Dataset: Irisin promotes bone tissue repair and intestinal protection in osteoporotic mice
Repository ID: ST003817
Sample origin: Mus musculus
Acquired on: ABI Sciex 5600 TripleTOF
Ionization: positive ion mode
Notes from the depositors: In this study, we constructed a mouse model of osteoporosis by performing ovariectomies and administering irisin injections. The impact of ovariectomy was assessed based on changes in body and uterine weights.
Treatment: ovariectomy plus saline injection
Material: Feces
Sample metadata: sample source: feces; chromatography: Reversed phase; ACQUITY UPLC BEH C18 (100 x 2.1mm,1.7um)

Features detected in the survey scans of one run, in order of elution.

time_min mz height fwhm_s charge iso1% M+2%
9.48 385.347 3.9e6 9 1 33 -
9.48 101.109 8.0e5 58 - - -
9.52 370.332 1.3e6 8 1 24 -
9.53 591.426 2.2e6 7 1 38 -
9.55 284.295 1.3e6 13 2 20 -
9.55 567.582 1.1e6 14 1 41 -
9.56 131.533 1.6e6 32 - - -
9.56 110.522 9.0e5 7 - - -
9.57 538.519 1.2e6 18 1 44 -
9.57 593.275 7.9e5 6 1 36 -
9.57 141.983 7.7e5 42 - - -
9.58 112.520 1.0e6 11 - - -
9.58 383.367 7.3e5 31 1 34 -
9.59 485.361 2.1e6 7 1 31 -
9.59 101.109 8.8e5 6 - - -
9.61 445.368 3.4e6 18 1 33 -
9.61 100.510 1.6e6 34 - - -
9.64 90.507 3.4e6 42 - - -
9.64 111.522 3.1e6 45 - - -
9.64 139.988 2.2e6 50 - - -
9.64 84.509 9.3e5 11 - - -
9.65 101.109 9.6e5 4 - - -
9.65 110.522 7.9e5 5 - - -
9.66 186.981 1.3e6 54 - - -
9.68 184.986 3.5e6 59 - - -
9.68 783.571 1.5e6 26 - - -
9.68 91.505 1.1e6 36 - - -
9.69 99.513 4.2e6 42 - - -
9.69 401.342 2.7e6 9 1 30 -
9.69 113.017 1.9e6 47 - - -
9.69 833.585 1.6e6 24 - - -
9.70 566.551 1.5e6 38 - - -
9.71 242.248 1.0e6 16 - - -
9.71 110.522 8.7e5 7 - - -
9.72 396.347 2.9e6 11 1 23 -
9.72 438.504 2.1e6 8 1 34 -
9.72 156.991 1.5e6 43 - - -
9.72 227.135 6.9e5 8 - - -
9.76 354.337 2.8e6 8 1 25 -
9.76 101.109 9.9e5 3 - - -
9.79 307.263 3.0e6 8 1 19 -
9.81 101.109 1.0e6 3 - - -
9.83 124.087 6.4e6 3 - - -
9.84 808.582 6.6e6 24 1 49 -
9.84 782.567 3.1e6 25 - - -
9.84 832.582 2.9e6 25 - - -
9.84 100.116 2.1e6 14 - - -
9.84 641.510 1.3e6 24 1 36 -
9.88 317.305 3.0e6 8 1 19 -
9.88 101.109 1.1e6 3 - - -
9.88 227.143 7.8e5 6 2 31 -
9.89 270.279 3.1e6 8 1 12 -
9.89 113.071 1.4e6 3 - - -
9.89 228.143 1.0e6 6 - - -
9.89 140.068 9.4e5 20 - - -
9.95 357.300 1.3e6 10 1 23 -
9.95 369.352 1.2e6 24 - - -
9.95 298.311 1.2e6 6 - - -
9.96 425.378 8.6e5 8 1 34 -
10.01 342.337 9.0e5 9 1 30 -
10.03 289.144 2.5e6 6 2 37 -
10.04 577.281 1.5e6 7 1 45 -
10.04 564.496 7.4e5 25 1 41 -
10.05 343.321 3.6e6 7 1 23 -
10.05 542.514 3.4e6 42 1 32 9
10.05 83.061 3.4e6 3 - - -
10.05 101.035 1.3e6 3 - - -
10.05 101.071 1.1e6 6 - - -
10.05 128.139 1.0e6 11 - - -
10.06 409.347 3.0e6 8 1 36 -
10.06 572.525 1.5e6 17 1 36 -
10.09 350.342 9.4e5 7 - - -
10.10 409.332 1.7e6 7 1 26 -
10.11 535.271 1.1e6 8 1 34 -
10.13 128.139 1.1e6 16 - - -
10.13 128.147 8.2e5 13 - - -
10.15 136.022 5.1e6 204 1 9 -
10.17 433.285 7.1e5 6 - - -
10.17 123.081 6.9e5 8 - - -
10.18 85.065 1.5e6 98 - - -
10.19 101.035 1.1e6 4 - - -
10.22 577.350 1.5e6 6 1 45 -
10.22 555.368 1.3e6 6 1 34 -
10.23 383.352 1.1e6 6 - - -
10.23 310.311 7.7e5 10 - - -
10.24 261.131 7.1e5 95 - - -
10.27 100.096 1.3e6 16 - - -
10.27 142.154 9.1e5 12 - - -
10.29 100.109 3.4e6 14 - - -
10.31 83.061 5.5e6 3 - - -
10.31 101.035 3.4e6 3 - - -
10.31 113.071 3.1e6 4 - - -
10.31 123.080 2.2e6 4 - - -
10.31 101.071 2.1e6 3 - - -
10.31 110.072 1.3e6 6 - - -
10.31 112.087 1.0e6 4 - - -
10.31 97.077 8.6e5 4 - - -
10.31 112.051 7.1e5 3 - - -
10.32 99.056 1.5e6 5 - - -
10.32 126.103 8.3e5 6 - - -
